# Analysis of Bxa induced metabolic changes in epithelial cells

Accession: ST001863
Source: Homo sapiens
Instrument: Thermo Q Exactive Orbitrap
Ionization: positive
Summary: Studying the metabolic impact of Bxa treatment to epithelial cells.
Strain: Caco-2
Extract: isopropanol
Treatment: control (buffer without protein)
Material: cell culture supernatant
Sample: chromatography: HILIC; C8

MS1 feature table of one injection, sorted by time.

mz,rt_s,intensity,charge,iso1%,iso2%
365.106,27,6.6e4,-,-,-
560.471,27,6.1e4,-,-,-
203.053,27,4.3e4,-,-,-
356.280,27,3.2e4,-,-,-
466.411,27,3.1e4,-,-,-
214.228,27,3.1e4,-,-,-
576.466,27,2.3e4,-,-,-
422.384,27,2.1e4,-,-,-
118.123,27,1.9e4,-,-,-
273.254,28,6.6e4,1,18,-
80.948,28,3.3e4,-,-,-
444.309,28,3.2e4,1,22,-
334.223,28,2.7e4,-,-,-
318.228,28,2.2e4,-,-,-
274.201,28,2.0e4,-,-,-
290.196,28,2.0e4,-,-,-
144.102,28,3.0e4,-,-,-
368.243,28,2.2e4,-,-,-
316.212,28,2.1e4,-,-,-
146.027,28,1.9e4,-,-,-
216.923,28,6.8e4,-,-,-
144.982,28,4.4e4,-,-,-
218.920,28,2.2e4,-,-,-
346.223,28,2.0e4,-,-,-
226.952,29,1.2e5,1,6,-
158.964,29,3.7e4,-,-,-
185.115,29,3.3e4,-,-,-
90.977,29,2.8e4,-,-,-
243.942,29,3.3e4,-,-,-
146.980,29,2.0e4,-,-,-
118.086,29,5.0e4,-,-,-
250.178,30,9.9e4,-,-,-
186.149,30,6.1e4,1,13,-
172.133,30,2.6e4,-,-,-
132.102,31,1.1e5,-,-,-
166.086,31,3.8e4,-,-,-
341.104,31,2.0e4,-,-,-
324.077,32,2.1e4,-,-,-
128.071,33,4.0e4,-,-,-
163.133,34,1.7e5,-,-,-
86.096,34,4.8e4,-,-,-
132.102,34,1.0e5,-,-,-
107.967,35,5.0e4,-,-,-
173.201,36,7.3e4,-,-,-
130.086,37,3.1e4,-,-,-
74.096,37,7.1e4,-,-,-
163.133,38,1.6e5,-,-,-
203.081,40,1.3e5,-,-,-
132.102,41,8.7e4,-,-,-
100.112,41,8.4e4,-,-,-
163.133,41,1.4e5,-,-,-
235.133,41,3.5e4,-,-,-
158.027,43,8.3e4,-,-,-
482.406,43,1.3e5,-,-,-
163.133,44,1.4e5,-,-,-
132.102,45,8.8e4,-,-,-
124.087,45,6.4e4,-,-,-
513.420,45,2.0e4,-,-,-
171.149,45,9.3e4,-,-,-
483.409,46,3.6e4,-,-,-
132.102,46,9.0e4,-,-,-
200.972,46,3.1e4,-,-,-
90.055,46,2.2e4,-,-,-
163.133,47,1.3e5,-,-,-
439.383,47,2.6e4,-,-,-
496.421,48,5.2e4,-,-,-
100.112,48,5.7e4,-,-,-
468.390,49,6.3e4,-,-,-
132.102,49,8.3e4,-,-,-
158.027,50,8.1e4,-,-,-
124.087,50,6.7e4,-,-,-
615.488,50,2.1e4,-,-,-
702.537,51,2.5e4,-,-,-
174.128,51,2.5e4,-,-,-
203.081,52,1.3e5,-,-,-
223.988,52,6.7e4,-,-,-
114.091,53,3.1e4,-,-,-
294.952,54,1.1e5,-,-,-
495.273,54,2.5e4,1,26,-
615.222,54,2.3e4,1,26,-
514.378,55,3.9e4,1,30,-
158.154,55,2.3e4,-,-,-
566.303,55,8.5e4,-,-,-
393.334,55,6.6e4,1,30,-
491.302,55,6.1e4,1,26,-
593.241,55,2.2e4,1,30,-
500.362,55,2.0e4,1,23,-
388.379,55,5.7e4,-,-,-
406.389,55,2.2e4,1,30,-
371.352,56,1.1e5,1,28,-
269.035,56,8.0e4,-,-,-
389.363,56,4.1e4,1,30,-
468.336,56,1.9e4,1,26,-
268.014,56,4.4e4,-,-,-
567.306,56,2.1e4,-,-,-
263.184,57,5.0e4,-,-,-
458.315,58,2.3e4,1,23,-
262.960,58,2.3e4,-,-,-
232.986,58,2.1e4,-,-,-
473.958,58,5.4e4,-,-,-
